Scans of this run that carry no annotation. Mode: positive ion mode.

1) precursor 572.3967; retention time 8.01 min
* 572.393 , 100
* 266.141 , 71
* 202.122 , 56
* 248.128 , 49
* 512.370 , 46
* 460.262 , 27
* 569.426 , 25
* 401.244 , 23
* 249.131 , 23
* 119.049 , 22
* 513.371 , 22
* 452.963 , 17
* 400.241 , 17
* 193.128 , 16
* 493.469 , 15
* 230.108 , 15
* 222.138 , 14
* 462.311 , 14

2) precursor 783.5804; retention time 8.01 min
* 391.278 , 100
* 413.261 , 80
* 122.097 , 42
* 414.265 , 39
* 393.299 , 27
* 392.283 , 26
* 243.951 , 25
* 781.522 , 25
* 551.837 , 24
* 753.932 , 24
* 296.730 , 23
* 255.238 , 22
* 751.011 , 22
* 153.120 , 21
* 764.148 , 21
* 224.285 , 21
* 264.860 , 20
* 488.354 , 20

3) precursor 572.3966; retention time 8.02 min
* 572.391 , 100
* 248.127 , 38
* 202.121 , 36
* 400.240 , 35
* 460.268 , 29
* 512.376 , 26
* 513.373 , 25
* 266.136 , 19
* 461.274 , 19
* 114.093 , 17
* 348.142 , 16
* 249.134 , 13
* 203.126 , 11
* 230.118 , 11
* 462.280 , 11
* 221.128 , 10
* 176.117 , 10
* 317.169 , 9

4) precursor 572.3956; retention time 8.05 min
* 114.095 , 100
* 235.053 , 54
* 291.117 , 45
* 533.267 , 42
* 115.096 , 38
* 98.100 , 36
* 202.119 , 36
* 348.181 , 35
* 348.156 , 34
* 569.861 , 34
* 253.172 , 34
* 407.181 , 32
* 332.247 , 30
* 162.132 , 29
* 274.013 , 29
* 118.082 , 28
* 220.194 , 28
* 228.210 , 28

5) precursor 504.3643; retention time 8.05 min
* 347.178 , 100
* 291.113 , 82
* 235.049 , 78
* 236.051 , 74
* 293.138 , 57
* 501.424 , 49
* 321.118 , 46
* 348.181 , 41
* 353.034 , 41
* 239.105 , 39
* 387.229 , 39
* 189.163 , 37
* 163.112 , 37
* 433.248 , 37
* 393.186 , 36
* 465.312 , 35
* 337.978 , 34
* 250.135 , 33

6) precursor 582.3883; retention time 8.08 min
* 122.097 , 100
* 124.088 , 45
* 481.282 , 12
* 123.099 , 12
* 582.393 , 9
* 79.024 , 9
* 299.334 , 8
* 373.197 , 8
* 267.171 , 8
* 403.250 , 8
* 45.946 , 7
* 235.064 , 7
* 161.131 , 7
* 291.119 , 7
* 548.336 , 7
* 257.932 , 7
* 347.179 , 7
* 357.145 , 7

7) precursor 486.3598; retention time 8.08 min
* 265.062 , 100
* 374.224 , 74
* 321.121 , 74
* 261.063 , 50
* 377.183 , 48
* 263.100 , 37
* 377.212 , 36
* 147.112 , 34
* 317.133 , 32
* 373.194 , 31
* 257.964 , 31
* 261.085 , 28
* 222.162 , 26
* 178.058 , 25
* 262.103 , 24
* 276.222 , 24
* 135.123 , 23
* 375.231 , 23

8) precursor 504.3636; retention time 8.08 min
* 265.057 , 100
* 291.103 , 88
* 502.377 , 79
* 377.188 , 76
* 184.891 , 72
* 374.179 , 72
* 321.126 , 62
* 378.191 , 60
* 191.180 , 55
* 184.979 , 53
* 348.174 , 53
* 373.200 , 52
* 193.194 , 49
* 112.055 , 48
* 151.147 , 48
* 314.240 , 48
* 315.186 , 48
* 383.717 , 47

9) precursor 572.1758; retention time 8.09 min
* 570.173 , 100
* 184.888 , 50
* 213.137 , 32
* 400.991 , 29
* 331.951 , 29
* 570.429 , 29
* 123.120 , 28
* 405.994 , 28
* 119.088 , 26
* 211.151 , 26
* 298.979 , 26
* 537.425 , 25
* 435.060 , 25
* 510.651 , 25
* 277.023 , 24
* 569.865 , 24
* 355.893 , 23
* 465.218 , 23

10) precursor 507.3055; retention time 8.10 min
* 507.311 , 100
* 377.176 , 44
* 465.319 , 38
* 505.333 , 29
* 504.427 , 28
* 379.182 , 27
* 133.072 , 26
* 255.222 , 26
* 184.885 , 26
* 279.110 , 26
* 149.130 , 25
* 141.052 , 23
* 139.886 , 22
* 265.210 , 22
* 438.283 , 22
* 279.696 , 22
* 468.297 , 22
* 223.202 , 21

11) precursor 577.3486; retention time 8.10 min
* 353.087 , 100
* 465.224 , 97
* 575.376 , 97
* 122.098 , 79
* 574.154 , 73
* 574.415 , 71
* 325.782 , 70
* 193.086 , 67
* 184.900 , 63
* 359.167 , 63
* 107.085 , 62
* 391.172 , 60
* 298.359 , 58
* 557.025 , 58
* 379.918 , 56
* 417.222 , 56
* 309.208 , 55
* 409.152 , 55

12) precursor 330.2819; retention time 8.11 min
* 330.279 , 100
* 314.247 , 48
* 315.253 , 27
* 232.169 , 8
* 174.096 , 6
* 258.188 , 5
* 244.168 , 5
* 141.090 , 5
* 133.047 , 5
* 231.161 , 4
* 168.817 , 4
* 244.738 , 4
* 300.224 , 4
* 187.023 , 4
* 257.766 , 4
* 299.228 , 4
* 152.845 , 4
* 212.904 , 4

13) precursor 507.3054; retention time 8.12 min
* 505.338 , 100
* 507.299 , 87
* 172.023 , 26
* 299.114 , 25
* 317.295 , 25
* 345.233 , 25
* 505.801 , 24
* 129.087 , 23
* 185.897 , 22
* 287.178 , 22
* 340.170 , 22
* 190.949 , 22
* 308.330 , 21
* 167.135 , 19
* 469.392 , 19
* 128.008 , 18
* 344.039 , 18
* 353.213 , 18

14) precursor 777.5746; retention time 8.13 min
* 777.569 , 100
* 774.572 , 19
* 219.177 , 17
* 455.300 , 17
* 693.979 , 17
* 773.575 , 15
* 374.321 , 15
* 455.831 , 15
* 775.600 , 14
* 226.958 , 13
* 441.318 , 13
* 467.811 , 13
* 265.896 , 12
* 775.662 , 12
* 598.048 , 12
* 775.849 , 12
* 220.170 , 12
* 115.078 , 12

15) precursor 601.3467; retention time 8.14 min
* 601.341 , 100
* 599.337 , 6
* 235.048 , 3
* 209.114 , 3
* 389.249 , 3
* 306.226 , 3
* 108.086 , 2
* 194.116 , 2
* 184.905 , 2
* 584.337 , 2
* 548.326 , 2
* 395.181 , 2
* 424.058 , 2
* 598.361 , 2
* 597.579 , 2
* 189.157 , 2
* 515.438 , 2
* 569.319 , 2

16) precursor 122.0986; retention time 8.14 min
* 106.064 , 100
* 107.077 , 46
* 122.101 , 24
* 108.074 , 22
* 92.044 , 18

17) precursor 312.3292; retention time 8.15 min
* 312.325 , 100
* 157.091 , 32
* 107.085 , 21
* 225.123 , 20
* 198.132 , 19
* 139.889 , 18
* 176.140 , 18
* 223.130 , 17
* 125.100 , 17
* 298.141 , 16
* 132.123 , 16
* 160.979 , 16
* 107.966 , 15
* 310.192 , 15
* 196.112 , 15
* 143.082 , 14
* 197.125 , 14
* 209.114 , 14

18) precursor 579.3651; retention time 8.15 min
* 505.285 , 100
* 393.160 , 83
* 450.227 , 67
* 577.350 , 63
* 449.227 , 59
* 506.290 , 55
* 315.117 , 53
* 337.096 , 50
* 394.165 , 43
* 451.224 , 38
* 196.930 , 32
* 221.079 , 30
* 469.249 , 26
* 579.368 , 26
* 98.027 , 25
* 375.234 , 24
* 94.076 , 23
* 255.228 , 23

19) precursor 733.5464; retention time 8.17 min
* 733.542 , 100
* 393.322 , 9
* 729.507 , 7
* 731.815 , 7
* 571.039 , 7
* 113.060 , 7
* 117.085 , 6
* 731.987 , 6
* 156.100 , 6
* 399.362 , 6
* 184.888 , 6
* 107.966 , 6
* 412.349 , 6
* 397.312 , 6
* 135.118 , 6
* 210.105 , 6
* 274.164 , 6
* 335.072 , 6

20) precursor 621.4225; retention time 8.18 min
* 621.416 , 100
* 618.430 , 25
* 619.034 , 25
* 176.124 , 23
* 617.975 , 19
* 296.154 , 18
* 283.191 , 18
* 178.933 , 17
* 192.020 , 17
* 455.337 , 16
* 535.400 , 16
* 403.246 , 15
* 437.008 , 15
* 455.290 , 15
* 446.252 , 15
* 136.108 , 14
* 136.124 , 14
* 159.008 , 14

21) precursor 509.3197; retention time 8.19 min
* 509.315 , 100
* 507.332 , 11
* 315.932 , 9
* 171.142 , 9
* 333.191 , 9
* 345.158 , 9
* 319.792 , 8
* 117.066 , 8
* 401.222 , 8
* 405.375 , 8
* 173.158 , 7
* 184.987 , 7
* 241.173 , 7
* 339.810 , 7
* 203.003 , 7
* 492.470 , 7
* 506.369 , 7
* 185.122 , 6

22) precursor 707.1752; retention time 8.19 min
* 707.165 , 100
* 358.076 , 21
* 283.048 , 20
* 225.058 , 19
* 357.068 , 19
* 207.036 , 19
* 281.040 , 16
* 705.453 , 15
* 223.065 , 15
* 285.008 , 13
* 282.049 , 13
* 705.488 , 13
* 208.039 , 11
* 235.248 , 11
* 226.045 , 11
* 698.963 , 11
* 227.044 , 11
* 356.068 , 11

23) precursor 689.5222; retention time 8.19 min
* 689.517 , 100
* 686.436 , 15
* 213.099 , 9
* 402.990 , 8
* 687.450 , 8
* 437.171 , 8
* 161.103 , 7
* 685.449 , 7
* 183.046 , 7
* 388.018 , 7
* 265.978 , 7
* 224.130 , 7
* 461.264 , 7
* 687.555 , 7
* 357.070 , 6
* 359.043 , 6
* 463.254 , 6
* 611.541 , 6

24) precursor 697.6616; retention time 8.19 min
* 299.066 , 100
* 355.070 , 96
* 297.090 , 81
* 360.318 , 76
* 359.022 , 63
* 281.048 , 59
* 266.996 , 53
* 167.055 , 47
* 474.684 , 47
* 495.279 , 41
* 207.028 , 39
* 143.950 , 38
* 281.329 , 36
* 157.103 , 36
* 225.041 , 36
* 341.015 , 36
* 223.064 , 35
* 129.984 , 33

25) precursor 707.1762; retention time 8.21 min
* 707.168 , 100
* 284.047 , 16
* 357.065 , 15
* 225.051 , 14
* 432.074 , 12
* 662.478 , 12
* 376.095 , 12
* 233.177 , 11
* 301.061 , 11
* 207.039 , 11
* 287.030 , 11
* 417.043 , 11
* 318.133 , 10
* 305.009 , 10
* 129.988 , 10
* 147.059 , 10
* 282.058 , 10
* 371.090 , 10

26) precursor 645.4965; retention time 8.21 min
* 645.491 , 100
* 642.433 , 14
* 643.431 , 10
* 233.089 , 8
* 643.602 , 8
* 175.088 , 8
* 436.373 , 8
* 162.904 , 8
* 641.904 , 7
* 479.785 , 7
* 642.953 , 7
* 121.013 , 7
* 302.162 , 6
* 373.406 , 6
* 153.047 , 6
* 304.265 , 6
* 495.386 , 6
* 226.961 , 6

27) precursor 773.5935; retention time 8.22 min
* 773.587 , 100
* 220.180 , 48
* 219.174 , 39
* 772.024 , 34
* 771.509 , 26
* 95.090 , 18
* 771.662 , 18
* 214.135 , 17
* 770.466 , 16
* 305.249 , 16
* 529.006 , 15
* 401.259 , 14
* 435.281 , 14
* 511.365 , 14
* 430.927 , 14
* 590.711 , 14
* 486.008 , 13
* 489.344 , 13

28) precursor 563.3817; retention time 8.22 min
* 561.377 , 100
* 561.214 , 93
* 226.955 , 92
* 163.153 , 87
* 156.989 , 84
* 499.354 , 82
* 121.101 , 80
* 560.342 , 79
* 126.108 , 77
* 348.224 , 77
* 436.868 , 77
* 271.322 , 72
* 471.261 , 72
* 561.406 , 72
* 407.322 , 67
* 458.913 , 67
* 560.385 , 67
* 146.079 , 66

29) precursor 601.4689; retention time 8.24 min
* 601.461 , 100
* 328.168 , 18
* 329.160 , 11
* 599.539 , 9
* 598.403 , 9
* 214.129 , 9
* 545.734 , 8
* 512.812 , 8
* 269.146 , 7
* 102.965 , 7
* 553.438 , 7
* 313.288 , 7
* 480.871 , 7
* 491.327 , 7
* 412.228 , 6
* 232.151 , 6
* 330.190 , 6
* 516.478 , 6

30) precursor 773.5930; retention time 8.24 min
* 219.174 , 100
* 773.588 , 94
* 220.178 , 28
* 772.047 , 20
* 226.952 , 18
* 377.230 , 17
* 582.867 , 16
* 183.218 , 16
* 430.097 , 16
* 662.400 , 16
* 242.149 , 15
* 303.166 , 14
* 328.164 , 14
* 770.554 , 14
* 175.138 , 14
* 334.191 , 14
* 709.458 , 14
* 176.135 , 13

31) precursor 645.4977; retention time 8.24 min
* 645.491 , 100
* 630.372 , 25
* 183.160 , 25
* 352.197 , 25
* 530.857 , 23
* 205.158 , 23
* 643.386 , 22
* 488.266 , 22
* 139.111 , 21
* 535.282 , 21
* 187.140 , 20
* 225.169 , 20
* 151.073 , 19
* 642.397 , 19
* 553.372 , 19
* 170.944 , 18
* 628.300 , 18
* 184.880 , 18

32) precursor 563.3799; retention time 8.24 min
* 563.374 , 100
* 561.396 , 45
* 561.343 , 34
* 310.301 , 17
* 283.269 , 14
* 309.316 , 14
* 121.101 , 13
* 447.363 , 13
* 524.410 , 13
* 375.173 , 12
* 528.667 , 12
* 287.154 , 11
* 403.186 , 11
* 503.306 , 11
* 142.944 , 10
* 143.965 , 10
* 214.968 , 10
* 263.143 , 10

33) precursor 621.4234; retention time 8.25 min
* 619.418 , 100
* 340.362 , 90
* 122.102 , 79
* 618.425 , 77
* 221.087 , 71
* 156.125 , 70
* 341.361 , 70
* 619.764 , 69
* 565.901 , 67
* 383.129 , 61
* 520.466 , 61
* 411.138 , 59
* 459.825 , 59
* 184.889 , 56
* 207.150 , 56
* 283.259 , 56
* 310.294 , 56
* 441.205 , 56

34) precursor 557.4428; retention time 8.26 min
* 557.437 , 100
* 209.010 , 8
* 171.108 , 7
* 462.748 , 7
* 413.239 , 7
* 555.455 , 7
* 177.042 , 7
* 89.061 , 6
* 175.889 , 6
* 286.255 , 6
* 239.082 , 6
* 245.202 , 6
* 555.361 , 6
* 473.332 , 6
* 202.128 , 6
* 249.106 , 6
* 469.296 , 6
* 199.083 , 5

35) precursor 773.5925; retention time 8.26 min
* 219.177 , 100
* 771.495 , 25
* 249.121 , 16
* 203.140 , 16
* 769.498 , 15
* 121.105 , 15
* 157.096 , 13
* 714.487 , 13
* 163.118 , 12
* 220.179 , 12
* 117.093 , 11
* 439.317 , 11
* 442.313 , 11
* 499.589 , 10
* 101.067 , 10
* 180.991 , 10
* 511.341 , 10
* 175.130 , 10

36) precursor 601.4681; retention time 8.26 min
* 328.167 , 100
* 142.159 , 59
* 329.168 , 54
* 599.526 , 46
* 582.179 , 38
* 153.091 , 36
* 322.176 , 36
* 583.366 , 34
* 293.172 , 33
* 226.113 , 32
* 352.216 , 32
* 219.176 , 31
* 441.915 , 31
* 599.371 , 28
* 90.978 , 27
* 324.841 , 27
* 212.109 , 26
* 357.826 , 26

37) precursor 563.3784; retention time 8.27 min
* 563.373 , 100
* 561.381 , 37
* 525.300 , 27
* 561.503 , 19
* 378.259 , 13
* 501.829 , 13
* 123.086 , 12
* 281.222 , 12
* 158.975 , 12
* 197.142 , 12
* 341.165 , 12
* 561.293 , 11
* 223.193 , 11
* 488.525 , 11
* 560.445 , 11
* 302.808 , 11
* 478.364 , 11
* 442.321 , 10

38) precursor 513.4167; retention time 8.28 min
* 513.409 , 100
* 133.100 , 8
* 227.090 , 8
* 346.132 , 8
* 376.261 , 8
* 140.141 , 8
* 238.882 , 7
* 511.448 , 7
* 470.811 , 7
* 318.800 , 7
* 433.327 , 7
* 336.809 , 7
* 460.461 , 7
* 151.968 , 6
* 209.878 , 6
* 293.254 , 6
* 497.323 , 6
* 509.146 , 6

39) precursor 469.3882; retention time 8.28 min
* 469.387 , 100
* 133.101 , 9
* 214.152 , 9
* 85.025 , 9
* 184.889 , 8
* 457.089 , 8
* 130.168 , 8
* 223.169 , 8
* 257.137 , 7
* 433.302 , 7
* 111.936 , 7
* 185.111 , 7
* 464.287 , 7
* 467.374 , 6
* 104.978 , 6
* 98.979 , 6
* 222.147 , 6
* 466.511 , 6

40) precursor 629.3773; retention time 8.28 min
* 629.371 , 100
* 129.988 , 15
* 384.142 , 15
* 94.054 , 15
* 626.361 , 15
* 147.122 , 14
* 626.379 , 14
* 627.517 , 14
* 540.364 , 14
* 626.430 , 14
* 127.089 , 13
* 373.140 , 13
* 490.313 , 13
* 107.097 , 13
* 393.226 , 13
* 577.335 , 13
* 93.059 , 12
* 527.405 , 12

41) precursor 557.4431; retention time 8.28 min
* 557.441 , 100
* 184.887 , 30
* 313.168 , 26
* 147.008 , 26
* 484.360 , 26
* 97.109 , 25
* 373.286 , 23
* 326.192 , 22
* 167.138 , 22
* 354.847 , 22
* 137.130 , 19
* 263.233 , 19
* 555.439 , 18
* 147.083 , 18
* 243.854 , 18
* 427.237 , 18
* 158.960 , 17
* 264.209 , 17

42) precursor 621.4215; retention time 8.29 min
* 621.418 , 100
* 619.394 , 20
* 619.434 , 18
* 618.458 , 17
* 239.159 , 15
* 340.361 , 15
* 118.089 , 14
* 546.525 , 14
* 295.121 , 12
* 505.268 , 12
* 182.887 , 12
* 535.245 , 12
* 265.965 , 12
* 448.269 , 12
* 576.193 , 11
* 383.141 , 11
* 403.718 , 11
* 102.095 , 10

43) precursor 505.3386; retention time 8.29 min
* 505.332 , 100
* 185.881 , 28
* 503.306 , 27
* 465.309 , 26
* 157.021 , 24
* 502.204 , 24
* 503.378 , 24
* 474.762 , 23
* 503.442 , 22
* 298.069 , 21
* 121.096 , 21
* 282.994 , 21
* 325.369 , 20
* 341.309 , 20
* 269.868 , 20
* 207.199 , 20
* 503.342 , 20
* 216.099 , 18

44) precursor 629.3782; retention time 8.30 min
* 629.371 , 100
* 509.419 , 18
* 215.076 , 16
* 313.305 , 16
* 116.079 , 15
* 158.106 , 14
* 207.116 , 14
* 606.365 , 13
* 209.866 , 13
* 384.146 , 12
* 601.269 , 12
* 290.968 , 12
* 344.209 , 12
* 109.105 , 12
* 425.215 , 12
* 591.480 , 12
* 627.373 , 12
* 627.557 , 12

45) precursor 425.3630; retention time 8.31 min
* 183.113 , 100
* 300.976 , 100
* 350.246 , 97
* 212.153 , 88
* 220.164 , 86
* 204.150 , 81
* 302.237 , 81
* 157.086 , 80
* 137.139 , 76
* 170.993 , 76
* 391.251 , 75
* 146.076 , 69
* 182.970 , 69
* 340.163 , 69
* 275.197 , 68
* 234.126 , 63
* 215.032 , 61
* 384.232 , 59

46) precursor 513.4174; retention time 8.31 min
* 513.413 , 100
* 511.384 , 27
* 158.974 , 18
* 511.499 , 18
* 135.005 , 18
* 206.154 , 18
* 297.241 , 18
* 293.997 , 17
* 469.387 , 17
* 162.939 , 17
* 511.288 , 17
* 381.152 , 16
* 496.524 , 16
* 107.083 , 15
* 358.994 , 15
* 382.303 , 15
* 399.192 , 15
* 471.191 , 15

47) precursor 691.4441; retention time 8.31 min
* 691.454 , 100
* 251.089 , 85
* 233.077 , 81
* 563.073 , 55
* 151.042 , 55
* 631.410 , 51
* 526.673 , 50
* 463.237 , 49
* 689.503 , 49
* 361.150 , 47
* 429.111 , 47
* 508.665 , 47
* 688.434 , 47
* 187.079 , 46
* 159.076 , 45
* 205.084 , 45
* 351.044 , 45
* 121.064 , 44

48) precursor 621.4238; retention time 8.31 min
* 621.417 , 100
* 619.403 , 39
* 495.273 , 24
* 619.496 , 20
* 275.110 , 20
* 580.951 , 17
* 348.349 , 16
* 263.059 , 15
* 619.902 , 14
* 439.215 , 14
* 619.734 , 14
* 412.244 , 13
* 251.162 , 13
* 302.843 , 13
* 496.258 , 13
* 340.357 , 12
* 81.901 , 12
* 584.068 , 12

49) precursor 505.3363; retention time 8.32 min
* 505.333 , 100
* 148.077 , 32
* 184.122 , 32
* 100.050 , 30
* 215.102 , 30
* 121.081 , 28
* 199.100 , 28
* 408.941 , 28
* 135.005 , 26
* 281.089 , 25
* 483.331 , 25
* 467.457 , 25
* 184.914 , 24
* 243.131 , 24
* 502.345 , 24
* 150.074 , 22
* 296.196 , 22
* 463.336 , 22

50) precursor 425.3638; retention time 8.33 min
* 425.359 , 100
* 423.323 , 32
* 253.121 , 20
* 107.968 , 19
* 143.080 , 16
* 227.174 , 16
* 80.073 , 15
* 131.091 , 15
* 152.995 , 15
* 351.230 , 15
* 419.318 , 15
* 186.098 , 14
* 380.294 , 14
* 423.198 , 14
* 408.300 , 14
* 121.090 , 14
* 144.081 , 13
* 410.311 , 13

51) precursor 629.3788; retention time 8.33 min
* 626.399 , 100
* 593.364 , 95
* 626.904 , 95
* 291.898 , 89
* 117.093 , 82
* 585.517 , 82
* 240.916 , 80
* 318.978 , 80
* 311.296 , 78
* 407.377 , 73
* 543.810 , 73
* 129.988 , 71
* 283.265 , 71
* 553.123 , 71
* 408.161 , 69
* 474.307 , 69
* 627.868 , 69
* 342.357 , 67

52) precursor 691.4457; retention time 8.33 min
* 691.444 , 100
* 689.518 , 40
* 251.091 , 36
* 159.085 , 28
* 215.073 , 27
* 233.082 , 26
* 205.086 , 23
* 571.405 , 21
* 689.450 , 20
* 313.143 , 19
* 350.157 , 19
* 207.104 , 19
* 631.412 , 19
* 173.063 , 18
* 234.071 , 17
* 343.257 , 17
* 229.113 , 16
* 345.018 , 16

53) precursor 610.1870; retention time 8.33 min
* 267.001 , 100
* 149.044 , 92
* 299.062 , 85
* 495.263 , 84
* 268.974 , 74
* 285.007 , 57
* 496.259 , 57
* 355.076 , 55
* 281.055 , 54
* 439.199 , 54
* 357.067 , 53
* 448.281 , 51
* 497.266 , 46
* 608.425 , 44
* 279.034 , 43
* 327.075 , 39
* 250.736 , 36
* 405.347 , 35

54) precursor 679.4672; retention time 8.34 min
* 679.461 , 100
* 677.495 , 40
* 677.461 , 40
* 359.050 , 31
* 677.276 , 29
* 676.462 , 28
* 121.096 , 27
* 167.148 , 25
* 676.856 , 23
* 313.185 , 23
* 677.908 , 22
* 346.791 , 21
* 429.069 , 21
* 158.968 , 21
* 184.884 , 21
* 122.099 , 20
* 419.411 , 20
* 618.411 , 20

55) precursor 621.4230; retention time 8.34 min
* 621.414 , 100
* 204.190 , 21
* 122.101 , 20
* 619.377 , 19
* 385.200 , 16
* 126.905 , 16
* 212.060 , 16
* 138.152 , 15
* 618.649 , 15
* 298.192 , 14
* 339.176 , 14
* 360.315 , 14
* 618.459 , 14
* 495.252 , 14
* 455.201 , 13
* 618.406 , 13
* 149.135 , 13
* 364.273 , 13

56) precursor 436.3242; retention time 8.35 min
* 436.321 , 100
* 380.257 , 18
* 420.289 , 15
* 421.294 , 9
* 364.227 , 7
* 381.261 , 7
* 351.217 , 6
* 406.275 , 5
* 324.198 , 4
* 407.277 , 3
* 422.295 , 3
* 365.235 , 3
* 100.074 , 2
* 404.295 , 2
* 337.198 , 2
* 408.276 , 2
* 366.230 , 2
* 325.199 , 2

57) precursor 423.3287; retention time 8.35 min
* 423.326 , 100
* 407.291 , 25
* 393.273 , 8
* 408.301 , 8
* 351.232 , 4
* 366.251 , 4
* 409.293 , 4
* 341.169 , 4
* 391.260 , 3
* 351.226 , 3
* 392.268 , 3
* 332.810 , 3
* 335.209 , 3
* 147.078 , 3
* 391.302 , 3
* 147.117 , 3
* 201.153 , 3
* 154.941 , 3

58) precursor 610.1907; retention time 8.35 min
* 355.068 , 100
* 267.002 , 51
* 299.061 , 50
* 285.012 , 45
* 221.080 , 44
* 495.276 , 42
* 439.208 , 34
* 286.015 , 32
* 147.064 , 27
* 496.266 , 27
* 356.076 , 26
* 239.098 , 26
* 301.068 , 24
* 418.991 , 24
* 383.142 , 23
* 281.052 , 23
* 357.087 , 22
* 345.984 , 21

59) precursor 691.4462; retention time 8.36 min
* 691.440 , 100
* 689.516 , 74
* 359.217 , 54
* 269.101 , 49
* 251.094 , 49
* 261.158 , 36
* 205.088 , 35
* 129.970 , 34
* 305.175 , 34
* 116.139 , 34
* 105.072 , 33
* 189.094 , 33
* 621.428 , 32
* 673.604 , 31
* 153.093 , 30
* 244.134 , 30
* 85.087 , 30
* 158.962 , 30

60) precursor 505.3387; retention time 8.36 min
* 505.336 , 100
* 80.901 , 28
* 430.386 , 24
* 378.759 , 21
* 468.336 , 21
* 129.992 , 20
* 238.016 , 20
* 433.385 , 20
* 135.119 , 19
* 168.138 , 19
* 249.148 , 19
* 226.128 , 18
* 263.178 , 18
* 274.937 , 18
* 345.787 , 18
* 97.101 , 18
* 425.376 , 18
* 446.400 , 17

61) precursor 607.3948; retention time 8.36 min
* 605.405 , 100
* 495.259 , 52
* 285.008 , 48
* 225.068 , 40
* 267.002 , 38
* 545.387 , 38
* 355.060 , 37
* 147.066 , 33
* 221.084 , 28
* 400.988 , 28
* 286.009 , 27
* 129.982 , 27
* 167.050 , 25
* 355.080 , 25
* 401.979 , 24
* 494.266 , 24
* 327.079 , 23
* 281.047 , 21

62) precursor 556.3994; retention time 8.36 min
* 98.097 , 100
* 282.810 , 24
* 214.898 , 22
* 147.122 , 22
* 442.301 , 21
* 519.386 , 21
* 533.844 , 21
* 137.133 , 21
* 538.237 , 21
* 96.081 , 20
* 317.313 , 20
* 281.049 , 20
* 235.059 , 19
* 553.695 , 19
* 554.367 , 19
* 97.084 , 19
* 259.234 , 19
* 554.515 , 19

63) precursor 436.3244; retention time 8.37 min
* 436.321 , 100
* 380.257 , 22
* 420.290 , 9
* 406.273 , 9
* 381.261 , 7
* 351.218 , 6
* 421.294 , 6
* 364.227 , 5
* 422.300 , 3
* 407.273 , 2
* 324.197 , 2
* 424.219 , 2
* 365.234 , 2
* 397.232 , 2
* 433.283 , 1
* 350.208 , 1
* 324.820 , 1
* 378.242 , 1

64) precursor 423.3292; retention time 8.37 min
* 423.325 , 100
* 407.294 , 29
* 391.276 , 15
* 393.284 , 11
* 408.298 , 9
* 409.295 , 8
* 365.240 , 8
* 366.238 , 7
* 392.266 , 7
* 394.286 , 6
* 351.228 , 6
* 156.108 , 5
* 153.999 , 5
* 310.189 , 5
* 307.310 , 5
* 392.304 , 5
* 253.128 , 5
* 379.294 , 5

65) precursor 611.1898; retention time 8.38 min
* 267.002 , 100
* 285.011 , 85
* 355.070 , 81
* 281.053 , 53
* 299.057 , 42
* 221.087 , 36
* 149.046 , 35
* 418.999 , 30
* 300.066 , 27
* 167.054 , 25
* 239.092 , 24
* 609.511 , 24
* 269.007 , 23
* 401.983 , 21
* 268.980 , 21
* 207.031 , 20
* 359.031 , 20
* 147.068 , 19

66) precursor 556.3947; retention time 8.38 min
* 98.096 , 100
* 554.374 , 32
* 159.106 , 30
* 163.150 , 28
* 89.915 , 26
* 271.804 , 25
* 199.123 , 24
* 424.715 , 24
* 98.122 , 23
* 133.097 , 23
* 242.858 , 22
* 311.299 , 22
* 437.326 , 22
* 554.536 , 22
* 99.094 , 21
* 136.120 , 21
* 310.157 , 21
* 515.344 , 21

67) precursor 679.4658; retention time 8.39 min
* 679.458 , 100
* 677.451 , 44
* 677.429 , 40
* 495.257 , 31
* 265.959 , 29
* 677.469 , 29
* 273.174 , 24
* 142.940 , 24
* 309.260 , 24
* 268.164 , 24
* 677.930 , 23
* 109.101 , 22
* 406.242 , 22
* 220.167 , 22
* 599.621 , 21
* 478.382 , 20
* 589.053 , 20
* 153.125 , 19

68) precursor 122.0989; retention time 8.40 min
* 106.067 , 100
* 107.076 , 97
* 120.080 , 37
* 106.091 , 29
* 122.096 , 27
* 108.077 , 23
* 92.052 , 20
* 104.964 , 20
* 52.916 , 16

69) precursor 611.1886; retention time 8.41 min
* 285.010 , 100
* 355.069 , 75
* 149.045 , 48
* 239.095 , 46
* 281.048 , 41
* 147.067 , 41
* 221.084 , 38
* 356.074 , 38
* 266.998 , 35
* 299.063 , 35
* 400.983 , 34
* 269.007 , 32
* 150.044 , 31
* 345.281 , 31
* 418.995 , 29
* 222.078 , 27
* 419.992 , 24
* 148.072 , 23

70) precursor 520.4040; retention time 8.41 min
* 250.144 , 100
* 517.360 , 56
* 190.122 , 50
* 232.131 , 41
* 188.120 , 31
* 177.090 , 29
* 123.115 , 29
* 129.986 , 29
* 174.100 , 28
* 229.128 , 28
* 236.226 , 27
* 410.291 , 27
* 121.094 , 26
* 482.334 , 26
* 518.294 , 26
* 96.102 , 25
* 163.111 , 25
* 190.086 , 25

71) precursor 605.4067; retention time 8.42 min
* 605.411 , 100
* 545.383 , 46
* 225.075 , 40
* 161.061 , 38
* 133.064 , 38
* 433.255 , 37
* 226.083 , 32
* 602.442 , 32
* 207.063 , 32
* 179.069 , 30
* 434.241 , 22
* 221.087 , 20
* 285.007 , 18
* 603.346 , 18
* 603.457 , 18
* 150.961 , 18
* 151.079 , 18
* 419.009 , 18

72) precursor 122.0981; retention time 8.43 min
* 107.073 , 100
* 106.066 , 74
* 92.053 , 33
* 122.099 , 25
* 105.064 , 24
* 108.072 , 20
* 93.904 , 18

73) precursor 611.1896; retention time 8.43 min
* 285.006 , 100
* 281.050 , 89
* 355.069 , 86
* 267.003 , 78
* 221.085 , 77
* 299.058 , 67
* 239.092 , 54
* 149.045 , 50
* 400.987 , 45
* 356.078 , 43
* 287.002 , 42
* 415.038 , 34
* 300.057 , 33
* 420.996 , 33
* 167.050 , 32
* 283.039 , 31
* 147.063 , 29
* 357.067 , 26

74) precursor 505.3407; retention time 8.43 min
* 479.411 , 100
* 107.087 , 85
* 121.101 , 82
* 242.189 , 82
* 302.228 , 82
* 346.833 , 82
* 503.839 , 80
* 203.188 , 78
* 252.872 , 78
* 187.156 , 75
* 161.022 , 73
* 281.110 , 73
* 379.147 , 73
* 349.082 , 69
* 503.414 , 69
* 467.332 , 67
* 229.195 , 65
* 188.083 , 64

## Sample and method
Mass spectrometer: maXis
Run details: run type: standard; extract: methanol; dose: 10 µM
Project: NIH Pharmacologically Active Library
Accession: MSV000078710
